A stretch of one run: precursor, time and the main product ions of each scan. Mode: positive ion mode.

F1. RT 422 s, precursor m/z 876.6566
<mz>184.0736 818.6031 876.6519</mz>
<relInt>12 100 14</relInt>

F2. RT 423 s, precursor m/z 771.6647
<mz>342.3102 343.3131 628.5381 629.5414 630.5453</mz>
<relInt>5 5 23 22 100</relInt>

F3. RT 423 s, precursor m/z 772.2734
<mz>184.0753 342.3097 343.3126 628.5347 629.5419 630.5438 631.5496</mz>
<relInt>11 5 4 16 17 100 9</relInt>

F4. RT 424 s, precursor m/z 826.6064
<mz>184.0758 185.0779 198.0917 341.3039 627.5343 768.5526 826.6161</mz>
<relInt>8 2 2 2 29 23 100</relInt>

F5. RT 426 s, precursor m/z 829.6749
<mz>184.0735 771.6026 820.6166 821.6206 829.6711</mz>
<relInt>33 5 23 17 100</relInt>

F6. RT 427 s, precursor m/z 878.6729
<mz>184.0742 820.6182 878.6694</mz>
<relInt>10 100 12</relInt>

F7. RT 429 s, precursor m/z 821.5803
<mz>184.0736 185.0762 762.5970 763.5998 818.9794</mz>
<relInt>100 17 13 93 4</relInt>

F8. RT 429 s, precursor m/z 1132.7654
<mz>602.5864 610.5860 628.6004 646.6071 762.5914 790.6463 952.6904 970.7227 1114.7579 1132.7612</mz>
<relInt>3 7 60 18 6 4 10 15 71 100</relInt>

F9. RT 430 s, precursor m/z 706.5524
<mz>201.1622 203.1814 269.2267 287.2397 311.2351 361.2741 385.2727 565.5435 671.4993 689.5126</mz>
<relInt>8 8 15 8 10 55 48 11 100 56</relInt>

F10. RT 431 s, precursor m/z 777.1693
<mz>294.3154 307.2996 385.2734 386.2776 392.2921 508.2811 635.5361</mz>
<relInt>7 5 100 5 50 6 26</relInt>

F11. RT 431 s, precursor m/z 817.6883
<mz>184.0737 465.3367 632.5579 659.5129 676.5179 759.6347 774.4724</mz>
<relInt>100 8 6 6 5 95 7</relInt>

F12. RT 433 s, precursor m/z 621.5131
<mz>59.0634 251.2487 262.2532 263.2585 300.2629 548.4386 585.5691 586.5016 603.5909 621.5172</mz>
<relInt>16 2 12 15 2 2 2 3 34 100</relInt>

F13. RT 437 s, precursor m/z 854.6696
<mz>184.0738 794.4809 794.6210 796.6187 811.6609 854.6583</mz>
<relInt>24 5 4 100 5 21</relInt>

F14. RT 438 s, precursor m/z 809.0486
<mz>184.0730 262.2521 624.5720 625.5720 628.5875 641.5411 667.5598 748.5554 749.5618 790.6512</mz>
<relInt>9 7 10 54 10 10 31 11 100 16</relInt>

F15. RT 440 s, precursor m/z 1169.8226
<mz>648.6243 666.6370 828.6955 990.7424 1152.7941 1169.8170</mz>
<relInt>10 70 6 12 100 12</relInt>

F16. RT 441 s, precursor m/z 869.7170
<mz>184.0736 811.6660 869.7194</mz>
<relInt>18 100 13</relInt>

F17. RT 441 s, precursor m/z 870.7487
<mz>184.0735 811.6664 812.6701</mz>
<relInt>16 6 100</relInt>

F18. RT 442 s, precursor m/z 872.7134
<mz>184.0738 814.6304</mz>
<relInt>11 100</relInt>

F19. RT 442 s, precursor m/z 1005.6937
<mz>184.0732 811.6662 1005.6924</mz>
<relInt>13 100 21</relInt>

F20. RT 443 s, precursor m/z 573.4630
<mz>59.0637 123.1146 482.4428 500.4417 500.4791 573.4698</mz>
<relInt>30 3 7 46 2 100</relInt>

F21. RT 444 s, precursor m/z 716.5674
<mz>280.2960 339.2891 353.3061 364.2574 378.2766 462.3007 575.5328 575.5708 601.5044 699.5336</mz>
<relInt>6 100 8 8 59 4 41 4 5 5</relInt>

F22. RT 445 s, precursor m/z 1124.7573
<mz>602.5849 620.5952 638.6152 782.6293 944.6835 944.7220 962.6993 1066.6986 1106.7506 1124.7618</mz>
<relInt>11 44 6 3 7 4 4 4 56 100</relInt>

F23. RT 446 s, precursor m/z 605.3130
<mz>217.0192 217.0396 223.0542 243.1699 271.2101 279.1124 335.1760 411.0504 549.2607</mz>
<relInt>100 8 21 4 9 84 34 100 13</relInt>

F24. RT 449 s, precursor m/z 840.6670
<mz>184.0732 341.3048 627.5309 782.5649</mz>
<relInt>61 6 78 100</relInt>

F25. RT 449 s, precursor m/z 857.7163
<mz>184.0735 663.4944 799.6595 857.7274</mz>
<relInt>14 100 57 6</relInt>

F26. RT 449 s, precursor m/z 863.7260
<mz>184.0739 805.6761 863.7177</mz>
<relInt>20 100 15</relInt>

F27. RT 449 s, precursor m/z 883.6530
<mz>689.5215 689.6015 698.6247 825.6479 883.6583</mz>
<relInt>13 5 6 100 81</relInt>

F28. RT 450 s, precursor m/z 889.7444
<mz>184.0750 831.6870 889.7352</mz>
<relInt>11 100 20</relInt>

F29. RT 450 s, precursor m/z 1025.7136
<mz>184.0733 773.5836 831.5381 831.6222 831.6904 831.7112 1025.7083</mz>
<relInt>18 7 9 8 100 27 23</relInt>

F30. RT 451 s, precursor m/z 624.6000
<mz>59.0638 145.1037 264.2673 294.2271 314.2800 353.2730 548.5288 548.5408 606.5972 624.5996</mz>
<relInt>17 1 4 2 2 5 5 4 5 100</relInt>

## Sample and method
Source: Mus musculus
Method: positive ion mode
Material: Kidney
Genotype: db/m control
Health: control
Dataset: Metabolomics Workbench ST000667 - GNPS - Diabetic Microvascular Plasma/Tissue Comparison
